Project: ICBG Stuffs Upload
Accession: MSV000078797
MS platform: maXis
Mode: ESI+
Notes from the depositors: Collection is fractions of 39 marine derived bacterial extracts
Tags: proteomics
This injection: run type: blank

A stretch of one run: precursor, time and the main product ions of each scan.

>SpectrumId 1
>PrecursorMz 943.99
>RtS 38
377.47 , 23
480.48 , 21
545.93 , 14
566.93 , 17
686.75 , 15
755.68 , 15
943.88 , 20
943.99 , 100
944.07 , 17
944.14 , 19

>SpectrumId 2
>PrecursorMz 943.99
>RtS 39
339.46 , 16
348.50 , 18
422.91 , 16
451.48 , 16
674.68 , 19
677.98 , 15
706.70 , 16
749.65 , 15
784.68 , 16
943.98 , 100

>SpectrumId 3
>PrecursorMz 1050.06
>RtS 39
82.50 , 11
84.90 , 13
125.88 , 11
128.91 , 11
129.05 , 100
130.05 , 14
533.50 , 11
895.63 , 10
904.10 , 10
941.00 , 10

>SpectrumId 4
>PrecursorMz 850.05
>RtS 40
309.97 , 20
316.94 , 21
451.97 , 19
553.01 , 19
651.75 , 19
807.99 , 100
808.08 , 25
809.00 , 42
809.07 , 20
810.00 , 32

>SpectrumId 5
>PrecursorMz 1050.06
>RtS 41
58.19 , 10
66.11 , 9
73.69 , 11
81.04 , 10
102.00 , 9
129.05 , 100
279.19 , 11
519.03 , 9
943.98 , 13
1005.95 , 9

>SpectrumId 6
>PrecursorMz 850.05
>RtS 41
281.93 , 15
315.58 , 15
413.96 , 15
628.02 , 15
675.99 , 35
676.96 , 18
684.70 , 18
696.98 , 15
807.99 , 100
809.00 , 41

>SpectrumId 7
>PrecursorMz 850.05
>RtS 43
275.27 , 15
299.92 , 16
433.93 , 15
471.26 , 17
563.96 , 17
564.02 , 15
675.98 , 47
753.15 , 16
808.00 , 100
809.00 , 32

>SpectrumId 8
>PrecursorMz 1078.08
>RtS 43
102.65 , 20
125.93 , 13
157.05 , 18
157.09 , 100
158.09 , 26
159.09 , 14
617.49 , 15
736.49 , 13
789.97 , 15
791.82 , 13

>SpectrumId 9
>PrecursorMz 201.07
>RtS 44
95.09 , 44
104.05 , 51
120.95 , 51
131.97 , 46
162.96 , 52
169.02 , 43
170.98 , 45
174.99 , 49
176.00 , 58
176.99 , 100

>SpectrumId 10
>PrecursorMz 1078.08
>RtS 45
124.46 , 20
155.00 , 25
155.08 , 20
157.05 , 38
157.08 , 100
159.06 , 18
368.46 , 24
548.44 , 24
1005.92 , 25
1005.96 , 24

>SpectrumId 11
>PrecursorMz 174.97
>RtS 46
91.84 , 29
105.07 , 28
106.01 , 32
116.93 , 40
120.95 , 31
138.96 , 45
140.96 , 46
142.99 , 58
156.96 , 70
174.97 , 100

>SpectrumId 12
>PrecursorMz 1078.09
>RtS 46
90.08 , 17
101.37 , 16
108.45 , 14
152.76 , 15
157.08 , 100
179.04 , 15
578.79 , 15
639.92 , 15
863.51 , 18
1054.98 , 13

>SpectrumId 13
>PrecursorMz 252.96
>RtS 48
60.02 , 20
190.29 , 27
195.95 , 21
198.40 , 20
198.93 , 34
208.92 , 22
216.94 , 23
234.95 , 100
236.95 , 21
252.96 , 28

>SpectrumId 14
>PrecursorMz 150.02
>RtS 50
116.93 , 100
118.94 , 15
133.08 , 38

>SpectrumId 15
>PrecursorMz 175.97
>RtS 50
47.22 , 70
119.95 , 58
127.94 , 59
143.96 , 53
156.96 , 100
156.99 , 50
157.97 , 84
158.97 , 79
171.98 , 56
172.99 , 53

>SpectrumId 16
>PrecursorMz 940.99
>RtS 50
339.46 , 75
339.49 , 100
393.45 , 82
395.50 , 75
404.49 , 98
424.47 , 70
433.49 , 98
451.99 , 70
546.00 , 91
788.83 , 74

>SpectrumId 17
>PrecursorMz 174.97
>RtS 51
112.99 , 35
116.93 , 30
122.95 , 42
138.95 , 36
138.97 , 49
140.96 , 29
142.98 , 29
156.96 , 54
170.96 , 32
174.97 , 100

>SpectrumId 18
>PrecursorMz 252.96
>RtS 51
63.39 , 22
84.53 , 22
180.92 , 29
194.92 , 21
198.93 , 96
216.94 , 35
218.94 , 22
234.95 , 100
236.95 , 27
239.94 , 21

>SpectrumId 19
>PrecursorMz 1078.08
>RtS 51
144.43 , 26
155.06 , 24
157.08 , 100
157.56 , 25
616.02 , 23
796.75 , 22
902.01 , 26
909.03 , 24
1005.97 , 33
1006.01 , 32

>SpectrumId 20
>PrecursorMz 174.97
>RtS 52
89.95 , 32
97.96 , 27
115.97 , 31
116.93 , 28
133.98 , 26
138.95 , 62
156.96 , 100
156.98 , 33
157.96 , 44
174.97 , 57

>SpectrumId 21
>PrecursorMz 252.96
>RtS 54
157.95 , 19
168.94 , 17
198.93 , 30
208.92 , 23
216.94 , 35
217.93 , 16
218.92 , 16
234.95 , 100
235.95 , 20
252.96 , 36

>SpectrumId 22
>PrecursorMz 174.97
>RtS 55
93.06 , 38
98.44 , 41
124.01 , 38
133.98 , 47
134.00 , 43
138.96 , 90
152.44 , 39
152.95 , 39
156.96 , 100
174.97 , 99

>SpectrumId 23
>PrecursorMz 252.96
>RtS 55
48.58 , 17
180.92 , 18
198.93 , 50
200.93 , 22
212.91 , 18
216.94 , 28
234.95 , 100
235.96 , 22
252.95 , 19
252.98 , 17

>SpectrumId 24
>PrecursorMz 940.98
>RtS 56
111.47 , 86
150.97 , 83
188.50 , 81
394.48 , 98
443.99 , 83
445.02 , 81
507.49 , 78
516.52 , 83
902.02 , 84
902.99 , 100

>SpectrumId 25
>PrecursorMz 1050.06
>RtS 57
50.56 , 12
106.29 , 12
127.07 , 12
129.05 , 100
206.09 , 11
480.99 , 9
798.31 , 11
881.55 , 12
886.63 , 9
944.00 , 10

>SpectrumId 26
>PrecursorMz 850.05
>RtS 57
362.94 , 18
655.98 , 25
675.97 , 44
695.97 , 22
728.68 , 17
735.72 , 16
808.00 , 100
808.99 , 21
809.04 , 27
810.02 , 17

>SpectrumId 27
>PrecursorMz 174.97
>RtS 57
73.11 , 40
138.85 , 38
138.96 , 90
140.96 , 43
156.96 , 80
157.96 , 47
158.97 , 43
160.90 , 41
172.97 , 40
174.97 , 100

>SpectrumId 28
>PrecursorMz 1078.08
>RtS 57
69.04 , 22
112.89 , 25
146.76 , 24
155.06 , 31
157.05 , 44
157.08 , 100
191.02 , 27
558.32 , 22
612.25 , 22
1010.47 , 23

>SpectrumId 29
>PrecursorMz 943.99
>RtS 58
51.16 , 14
312.97 , 20
329.47 , 15
339.43 , 17
368.46 , 29
425.35 , 14
540.36 , 15
565.95 , 17
805.68 , 15
943.99 , 100

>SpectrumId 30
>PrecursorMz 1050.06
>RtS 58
101.34 , 18
113.10 , 11
115.98 , 11
129.05 , 100
130.05 , 16
442.48 , 10
572.34 , 13
712.78 , 11
842.82 , 9
943.97 , 14

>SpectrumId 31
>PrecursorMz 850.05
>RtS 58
328.97 , 28
352.99 , 31
363.97 , 31
432.93 , 29
642.20 , 33
655.99 , 34
675.98 , 36
693.99 , 29
807.99 , 100
808.99 , 74

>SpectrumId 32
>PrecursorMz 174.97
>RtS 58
124.34 , 30
124.97 , 33
125.47 , 31
126.30 , 29
133.98 , 30
138.95 , 78
142.98 , 35
156.96 , 100
170.98 , 32
174.97 , 60

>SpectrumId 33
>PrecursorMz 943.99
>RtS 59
192.98 , 23
430.20 , 22
480.48 , 27
545.95 , 26
566.97 , 28
568.70 , 24
693.70 , 23
795.86 , 29
875.64 , 23
943.99 , 100

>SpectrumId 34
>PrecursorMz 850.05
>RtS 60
66.18 , 20
197.85 , 20
250.91 , 20
319.93 , 31
324.43 , 21
411.94 , 20
675.99 , 26
807.99 , 100
808.09 , 45
809.00 , 26

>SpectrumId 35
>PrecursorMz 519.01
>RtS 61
95.01 , 69
193.23 , 50
229.92 , 66
247.93 , 58
283.48 , 65
312.83 , 58
320.48 , 57
330.97 , 91
339.48 , 100
433.94 , 70

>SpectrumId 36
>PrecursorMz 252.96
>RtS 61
135.77 , 20
137.03 , 22
156.97 , 28
180.91 , 33
198.93 , 100
199.93 , 35
212.93 , 20
216.94 , 86
234.95 , 82
252.95 , 28

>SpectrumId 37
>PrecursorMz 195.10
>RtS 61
57.53 , 20
97.07 , 21
99.53 , 21
116.93 , 20
118.78 , 26
138.66 , 22
138.97 , 24
163.97 , 22
164.98 , 23
174.97 , 100

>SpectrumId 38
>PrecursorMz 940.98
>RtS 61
339.48 , 73
386.47 , 92
395.50 , 75
424.46 , 75
442.64 , 100
442.98 , 86
489.49 , 70
498.49 , 80
507.49 , 67
746.78 , 69

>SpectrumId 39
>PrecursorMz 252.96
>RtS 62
174.93 , 17
180.92 , 27
198.93 , 38
199.92 , 17
216.94 , 63
217.94 , 27
234.95 , 100
236.95 , 35
240.43 , 18
252.95 , 22

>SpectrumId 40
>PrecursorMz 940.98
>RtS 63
248.84 , 50
330.47 , 59
368.46 , 55
368.49 , 71
385.50 , 57
395.49 , 100
424.99 , 65
442.49 , 55
499.13 , 72
545.95 , 51

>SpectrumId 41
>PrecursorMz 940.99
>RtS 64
330.48 , 64
339.48 , 70
395.48 , 100
498.50 , 66
507.49 , 79
566.97 , 64
658.00 , 62
687.69 , 64
789.98 , 83
901.96 , 56

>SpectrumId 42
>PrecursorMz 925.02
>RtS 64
247.93 , 3
321.93 , 6
433.95 , 2
453.95 , 6
565.97 , 4
677.98 , 10
789.99 , 10
791.00 , 3
922.01 , 100
923.01 , 40

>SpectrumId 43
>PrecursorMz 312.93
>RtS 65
53.51 , 42
191.89 , 43
196.94 , 35
230.95 , 36
234.04 , 39
242.92 , 39
258.89 , 47
271.18 , 56
276.90 , 100
294.92 , 97

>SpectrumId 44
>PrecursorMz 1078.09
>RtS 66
97.47 , 15
157.05 , 19
157.08 , 100
158.06 , 14
485.82 , 15
544.25 , 17
554.30 , 19
606.47 , 16
777.89 , 14
921.99 , 23

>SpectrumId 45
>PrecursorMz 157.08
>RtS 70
97.95 , 49
105.07 , 46
106.96 , 100
115.97 , 55
120.94 , 49
125.97 , 47
133.98 , 48
142.98 , 49
143.49 , 64
156.96 , 55

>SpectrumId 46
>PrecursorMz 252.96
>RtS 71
138.97 , 16
180.91 , 16
198.85 , 16
198.93 , 56
203.93 , 15
205.18 , 15
216.94 , 28
234.95 , 100
235.95 , 37
252.95 , 31

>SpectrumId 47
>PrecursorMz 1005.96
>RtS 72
398.82 , 14
478.92 , 19
493.50 , 14
545.93 , 13
637.40 , 20
776.72 , 14
817.78 , 15
894.59 , 16
921.99 , 16
1005.95 , 100

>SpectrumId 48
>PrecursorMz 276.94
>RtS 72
53.07 , 44
71.86 , 50
151.01 , 41
152.95 , 56
173.05 , 56
176.95 , 48
182.90 , 42
232.93 , 41
233.92 , 43
234.94 , 100

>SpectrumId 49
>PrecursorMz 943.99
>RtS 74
312.45 , 33
394.40 , 21
451.51 , 22
545.95 , 20
661.94 , 20
790.04 , 21
903.34 , 24
941.48 , 20
943.99 , 100
944.10 , 20

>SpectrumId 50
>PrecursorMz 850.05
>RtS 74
299.94 , 29
359.94 , 26
422.05 , 19
449.94 , 20
583.95 , 22
655.94 , 22
675.97 , 30
718.18 , 21
807.99 , 100
809.07 , 18

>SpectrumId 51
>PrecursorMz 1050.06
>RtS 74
60.36 , 16
115.06 , 20
124.03 , 15
126.05 , 17
129.05 , 100
131.16 , 20
810.61 , 19
843.84 , 18
922.09 , 16
1005.98 , 15

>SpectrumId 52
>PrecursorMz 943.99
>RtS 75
330.97 , 15
368.46 , 17
386.48 , 17
395.48 , 16
442.49 , 14
451.99 , 15
507.47 , 20
903.03 , 16
943.99 , 100
944.09 , 19

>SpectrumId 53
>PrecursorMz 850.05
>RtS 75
256.97 , 18
384.85 , 16
471.96 , 16
523.97 , 19
543.97 , 23
606.22 , 21
676.01 , 34
753.73 , 16
808.00 , 100
809.01 , 33

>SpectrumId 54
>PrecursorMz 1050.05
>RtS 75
105.56 , 17
109.98 , 17
129.05 , 100
130.06 , 17
199.05 , 16
471.80 , 18
790.84 , 16
840.05 , 20
944.03 , 19
1005.97 , 19

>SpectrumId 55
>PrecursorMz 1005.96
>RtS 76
475.12 , 24
498.36 , 32
532.74 , 25
627.70 , 31
663.73 , 36
667.65 , 24
750.69 , 23
791.83 , 25
944.02 , 27
1005.96 , 100

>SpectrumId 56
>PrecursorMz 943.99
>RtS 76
312.47 , 25
367.48 , 23
368.36 , 19
386.47 , 20
395.62 , 24
451.99 , 22
502.18 , 26
639.13 , 19
943.99 , 100
944.08 , 25

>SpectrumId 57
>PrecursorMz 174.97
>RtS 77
98.97 , 18
138.95 , 100
139.95 , 25
142.99 , 20
152.95 , 25
156.96 , 70
158.96 , 19
158.97 , 25
164.47 , 19
174.97 , 35

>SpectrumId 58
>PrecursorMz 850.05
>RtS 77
95.01 , 20
299.93 , 28
339.93 , 23
387.11 , 23
451.94 , 26
622.22 , 23
651.14 , 26
676.03 , 24
808.00 , 100
809.00 , 40

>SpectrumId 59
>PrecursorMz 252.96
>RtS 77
48.05 , 13
87.50 , 15
123.12 , 15
172.98 , 15
182.92 , 14
198.93 , 19
216.94 , 31
217.94 , 14
234.95 , 100
236.95 , 16

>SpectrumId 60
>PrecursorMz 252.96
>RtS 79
180.92 , 24
198.93 , 35
199.93 , 21
200.92 , 27
208.92 , 26
216.93 , 68
217.89 , 21
234.95 , 100
235.95 , 25
252.96 , 38

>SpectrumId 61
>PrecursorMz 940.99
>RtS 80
312.45 , 65
339.52 , 67
395.49 , 100
396.50 , 71
424.48 , 75
441.90 , 65
443.00 , 67
498.49 , 73
507.48 , 65
685.74 , 68

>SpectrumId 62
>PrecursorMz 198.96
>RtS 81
116.93 , 91
122.95 , 65
134.94 , 99
138.95 , 100
140.96 , 69
156.96 , 68
158.97 , 85
174.98 , 86
175.98 , 57
176.98 , 76

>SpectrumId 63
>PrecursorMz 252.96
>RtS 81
127.77 , 19
152.96 , 20
154.98 , 19
164.33 , 19
198.93 , 68
216.94 , 58
230.94 , 26
234.95 , 100
236.95 , 34
252.96 , 31

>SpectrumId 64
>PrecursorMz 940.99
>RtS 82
95.01 , 97
169.05 , 74
376.04 , 76
395.46 , 77
424.48 , 81
451.50 , 74
453.48 , 77
480.48 , 81
600.74 , 100
901.98 , 76

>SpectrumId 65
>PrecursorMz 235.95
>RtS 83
94.69 , 38
137.39 , 44
139.57 , 41
142.96 , 45
163.95 , 40
180.92 , 49
183.98 , 42
198.93 , 68
200.93 , 47
216.94 , 100

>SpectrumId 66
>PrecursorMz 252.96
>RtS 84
168.04 , 20
180.92 , 32
181.91 , 30
198.92 , 99
200.92 , 35
216.94 , 40
218.94 , 22
234.95 , 100
236.95 , 26
252.96 , 25

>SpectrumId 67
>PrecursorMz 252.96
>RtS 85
67.51 , 12
164.64 , 13
165.70 , 12
195.90 , 13
198.93 , 53
199.92 , 12
234.95 , 100
235.95 , 18
236.94 , 16
236.95 , 26

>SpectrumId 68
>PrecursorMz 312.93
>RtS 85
105.04 , 28
190.91 , 30
258.90 , 29
260.89 , 27
261.91 , 29
264.92 , 28
290.90 , 27
294.92 , 100
296.90 , 29
312.93 , 41

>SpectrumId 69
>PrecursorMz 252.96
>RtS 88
180.92 , 32
182.93 , 18
190.68 , 18
198.93 , 76
200.93 , 18
205.08 , 20
216.94 , 85
224.95 , 18
234.95 , 100
252.95 , 38

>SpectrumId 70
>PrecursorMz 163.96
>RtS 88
88.98 , 33
100.73 , 31
109.03 , 28
115.97 , 38
117.05 , 30
133.98 , 100
151.98 , 36
152.95 , 33
156.96 , 30
157.96 , 29

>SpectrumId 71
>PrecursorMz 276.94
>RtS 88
116.93 , 31
134.94 , 37
152.95 , 26
178.92 , 27
182.99 , 28
194.91 , 26
198.95 , 41
200.95 , 30
212.92 , 36
234.95 , 100

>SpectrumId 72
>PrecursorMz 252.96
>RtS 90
80.70 , 15
94.67 , 15
181.91 , 15
183.89 , 14
198.93 , 39
216.94 , 39
234.95 , 100
235.96 , 21
236.95 , 24
252.96 , 17

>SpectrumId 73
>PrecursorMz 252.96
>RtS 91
101.76 , 20
132.90 , 21
170.96 , 30
198.93 , 100
209.95 , 20
216.94 , 42
234.95 , 62
235.17 , 22
247.92 , 20
252.96 , 67

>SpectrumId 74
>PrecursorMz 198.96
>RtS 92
49.75 , 28
113.97 , 22
122.95 , 39
138.95 , 33
142.98 , 25
156.97 , 94
158.97 , 22
174.97 , 81
176.98 , 100
193.00 , 26

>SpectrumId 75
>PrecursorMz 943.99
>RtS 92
175.99 , 19
368.48 , 18
368.97 , 22
386.48 , 22
442.49 , 41
508.00 , 18
748.54 , 24
750.68 , 22
903.00 , 39
943.99 , 100

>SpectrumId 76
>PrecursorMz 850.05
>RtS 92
256.95 , 20
257.93 , 17
259.94 , 17
288.03 , 18
319.94 , 17
359.95 , 30
657.19 , 21
675.98 , 18
808.00 , 100
809.01 , 37

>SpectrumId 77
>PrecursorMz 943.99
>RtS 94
368.46 , 16
451.49 , 14
498.50 , 28
507.51 , 13
657.96 , 19
778.65 , 15
790.01 , 14
902.01 , 18
943.98 , 100
944.07 , 17

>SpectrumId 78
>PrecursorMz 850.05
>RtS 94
314.31 , 21
363.90 , 23
411.95 , 21
523.96 , 25
597.81 , 33
675.97 , 29
808.00 , 100
808.08 , 24
809.00 , 41
809.13 , 24

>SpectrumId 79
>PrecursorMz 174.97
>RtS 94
94.65 , 35
115.98 , 35
122.94 , 28
138.95 , 28
140.98 , 34
146.51 , 37
152.96 , 35
156.96 , 100
158.97 , 53
174.97 , 70

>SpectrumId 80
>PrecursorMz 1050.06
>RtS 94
79.82 , 26
108.73 , 18
114.09 , 21
126.01 , 18
129.05 , 100
348.33 , 17
506.45 , 17
795.79 , 18
921.98 , 17
1015.39 , 22

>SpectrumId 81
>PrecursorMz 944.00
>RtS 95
150.97 , 24
314.46 , 23
330.53 , 24
433.47 , 25
490.12 , 21
498.49 , 25
499.01 , 25
499.12 , 21
730.63 , 21
943.99 , 100

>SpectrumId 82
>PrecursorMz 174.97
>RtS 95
120.96 , 37
124.98 , 28
138.95 , 29
140.96 , 27
142.05 , 35
143.49 , 33
156.97 , 60
157.96 , 46
171.03 , 28
174.97 , 100

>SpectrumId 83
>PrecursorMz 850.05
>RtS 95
250.64 , 23
302.98 , 23
328.98 , 18
543.83 , 19
588.72 , 20
624.96 , 19
675.96 , 25
736.66 , 18
808.00 , 100
808.09 , 22

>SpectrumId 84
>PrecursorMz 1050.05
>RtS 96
99.57 , 17
103.39 , 19
128.75 , 17
129.05 , 100
433.93 , 16
460.81 , 21
840.12 , 19
887.61 , 20
943.98 , 19
1005.98 , 21

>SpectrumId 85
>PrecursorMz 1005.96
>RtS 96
84.97 , 27
135.98 , 25
442.47 , 25
493.87 , 44
527.97 , 25
536.53 , 30
677.96 , 34
763.65 , 28
849.95 , 28
1005.97 , 100

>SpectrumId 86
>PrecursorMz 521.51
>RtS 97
109.10 , 70
150.96 , 100
168.99 , 72
229.95 , 72
238.95 , 75
321.94 , 83
339.43 , 88
359.41 , 73
393.86 , 67
453.96 , 96

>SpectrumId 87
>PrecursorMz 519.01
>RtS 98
228.46 , 58
247.94 , 63
292.48 , 75
312.47 , 100
315.94 , 56
319.92 , 66
348.49 , 97
376.49 , 68
428.88 , 57
453.94 , 70

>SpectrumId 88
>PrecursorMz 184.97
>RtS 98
89.96 , 18
106.96 , 38
115.97 , 33
124.97 , 75
133.98 , 100
142.99 , 21
143.99 , 20
148.43 , 19
174.97 , 32
174.99 , 26

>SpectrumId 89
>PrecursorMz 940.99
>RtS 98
339.48 , 61
380.56 , 57
395.48 , 54
451.49 , 60
453.48 , 68
460.50 , 52
480.50 , 60
507.49 , 100
772.67 , 54
898.55 , 60

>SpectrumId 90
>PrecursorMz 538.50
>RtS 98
100.29 , 27
292.47 , 76
348.48 , 34
368.91 , 27
395.48 , 100
410.85 , 41
410.94 , 28
424.70 , 33
466.92 , 26
499.00 , 34

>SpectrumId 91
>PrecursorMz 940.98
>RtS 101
291.47 , 39
395.58 , 42
404.50 , 50
440.39 , 56
442.49 , 47
443.48 , 44
480.48 , 42
507.53 , 40
508.00 , 46
902.02 , 100

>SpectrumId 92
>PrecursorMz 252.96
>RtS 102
180.91 , 20
182.32 , 27
198.93 , 55
200.92 , 23
216.94 , 59
230.93 , 30
234.95 , 100
235.95 , 32
236.94 , 27
252.96 , 55

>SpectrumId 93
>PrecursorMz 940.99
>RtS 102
92.92 , 42
292.48 , 57
395.49 , 44
395.55 , 49
451.49 , 56
452.00 , 61
507.50 , 100
593.91 , 60
740.73 , 50
902.01 , 42

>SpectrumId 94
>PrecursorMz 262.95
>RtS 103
48.46 , 48
122.95 , 53
175.41 , 54
182.93 , 55
200.06 , 55
221.93 , 55
224.86 , 56
234.96 , 100
238.94 , 50
241.94 , 51

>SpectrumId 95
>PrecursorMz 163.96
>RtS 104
97.95 , 29
106.96 , 29
107.46 , 32
118.94 , 25
124.98 , 38
125.97 , 25
133.98 , 100
134.94 , 44
145.95 , 32
147.08 , 28

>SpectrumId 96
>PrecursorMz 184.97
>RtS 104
88.95 , 36
106.97 , 28
115.97 , 77
124.97 , 100
127.96 , 30
133.98 , 61
142.99 , 30
156.98 , 41
163.97 , 30
172.96 , 31

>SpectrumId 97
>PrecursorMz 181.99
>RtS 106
97.96 , 40
104.96 , 32
106.96 , 44
120.96 , 32
133.95 , 37
133.98 , 34
142.98 , 100
143.10 , 38
156.97 , 35
174.99 , 34

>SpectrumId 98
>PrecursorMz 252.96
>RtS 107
97.06 , 10
125.02 , 10
180.92 , 17
198.93 , 33
200.93 , 11
214.91 , 11
215.04 , 11
216.94 , 36
218.93 , 10
234.95 , 100

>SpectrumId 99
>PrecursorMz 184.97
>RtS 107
50.67 , 32
98.46 , 34
106.96 , 100
124.97 , 42
125.48 , 36
133.98 , 74
134.48 , 33
142.98 , 46
164.98 , 37
181.48 , 34

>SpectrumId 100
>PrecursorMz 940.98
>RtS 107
339.48 , 80
368.38 , 82
376.48 , 80
404.49 , 82
495.63 , 91
498.51 , 80
507.49 , 100
540.66 , 73
690.70 , 100
901.96 , 75

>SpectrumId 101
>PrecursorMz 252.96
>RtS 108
49.87 , 25
134.94 , 23
180.92 , 23
183.92 , 25
193.96 , 24
198.92 , 64
216.94 , 46
234.95 , 100
235.95 , 42
252.95 , 29

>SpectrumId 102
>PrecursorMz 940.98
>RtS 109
135.63 , 94
348.48 , 68
368.47 , 67
383.40 , 86
392.24 , 68
716.62 , 74
789.98 , 100
793.64 , 67
859.35 , 71
889.65 , 70

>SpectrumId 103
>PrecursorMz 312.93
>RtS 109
161.06 , 26
228.93 , 35
238.90 , 26
254.87 , 26
255.38 , 26
276.90 , 100
288.91 , 31
294.89 , 25
294.92 , 57
295.91 , 43

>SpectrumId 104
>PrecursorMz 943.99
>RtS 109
292.48 , 19
374.80 , 12
442.48 , 14
469.88 , 16
507.48 , 13
863.11 , 12
902.08 , 13
941.50 , 13
943.99 , 100
944.07 , 18

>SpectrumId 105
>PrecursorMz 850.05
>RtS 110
212.92 , 30
224.75 , 29
228.08 , 26
349.99 , 28
392.88 , 28
523.94 , 27
675.98 , 45
808.00 , 100
808.08 , 29
808.99 , 27

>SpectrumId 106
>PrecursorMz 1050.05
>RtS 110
45.39 , 25
92.19 , 17
129.05 , 100
356.55 , 15
568.72 , 16
712.08 , 16
944.11 , 20
1005.94 , 18
1020.22 , 18
1023.95 , 18

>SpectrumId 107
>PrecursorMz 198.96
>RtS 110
127.06 , 39
128.35 , 34
134.94 , 37
138.96 , 43
154.96 , 36
156.96 , 100
156.99 , 41
174.97 , 66
190.14 , 36
195.00 , 36

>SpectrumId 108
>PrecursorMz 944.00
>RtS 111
235.47 , 18
339.47 , 32
367.48 , 18
395.49 , 17
442.99 , 20
444.50 , 18
640.67 , 17
900.24 , 21
902.01 , 19
943.99 , 100

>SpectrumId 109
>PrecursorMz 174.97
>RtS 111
67.73 , 31
88.95 , 26
116.93 , 46
133.98 , 24
138.96 , 45
140.97 , 33
156.96 , 96
163.95 , 25
164.97 , 27
174.97 , 100

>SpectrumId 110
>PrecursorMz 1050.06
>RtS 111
58.39 , 28
113.02 , 29
127.43 , 30
128.59 , 34
129.05 , 100
399.91 , 30
785.96 , 29
812.64 , 30
867.58 , 34
1005.97 , 29

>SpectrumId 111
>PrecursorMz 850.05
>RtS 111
99.99 , 16
175.98 , 17
319.93 , 17
339.95 , 17
375.10 , 15
662.89 , 15
675.98 , 20
808.00 , 100
808.99 , 21
810.00 , 19

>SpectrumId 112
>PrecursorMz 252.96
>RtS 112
84.33 , 15
180.93 , 15
198.93 , 26
213.05 , 16
216.94 , 54
217.94 , 19
234.95 , 100
235.94 , 14
236.94 , 14
252.95 , 40

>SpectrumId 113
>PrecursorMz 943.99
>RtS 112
386.48 , 16
424.46 , 18
442.50 , 16
451.50 , 18
453.92 , 16
480.37 , 19
514.96 , 19
545.95 , 17
716.99 , 16
943.99 , 100

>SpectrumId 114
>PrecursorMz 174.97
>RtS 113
73.41 , 22
88.95 , 23
130.97 , 25
133.98 , 22
138.95 , 31
140.95 , 28
142.00 , 20
156.96 , 36
172.97 , 20
174.97 , 100

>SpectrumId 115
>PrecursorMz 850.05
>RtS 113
176.00 , 23
254.96 , 21
495.89 , 24
583.96 , 27
644.38 , 24
646.69 , 26
676.97 , 34
780.66 , 26
808.00 , 100
809.00 , 30

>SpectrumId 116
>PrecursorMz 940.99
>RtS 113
297.64 , 81
330.46 , 87
377.48 , 92
386.96 , 100
401.09 , 95
444.50 , 78
451.50 , 83
546.00 , 81
708.71 , 81
752.63 , 81

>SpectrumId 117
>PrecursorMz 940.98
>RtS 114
302.45 , 74
339.49 , 79
385.50 , 90
424.48 , 75
442.49 , 88
451.50 , 88
453.95 , 78
498.49 , 99
545.96 , 100
682.98 , 74

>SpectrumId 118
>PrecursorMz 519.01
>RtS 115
54.74 , 66
168.98 , 75
175.99 , 66
245.43 , 72
249.00 , 92
250.91 , 82
258.96 , 77
321.93 , 100
339.49 , 95
454.95 , 73
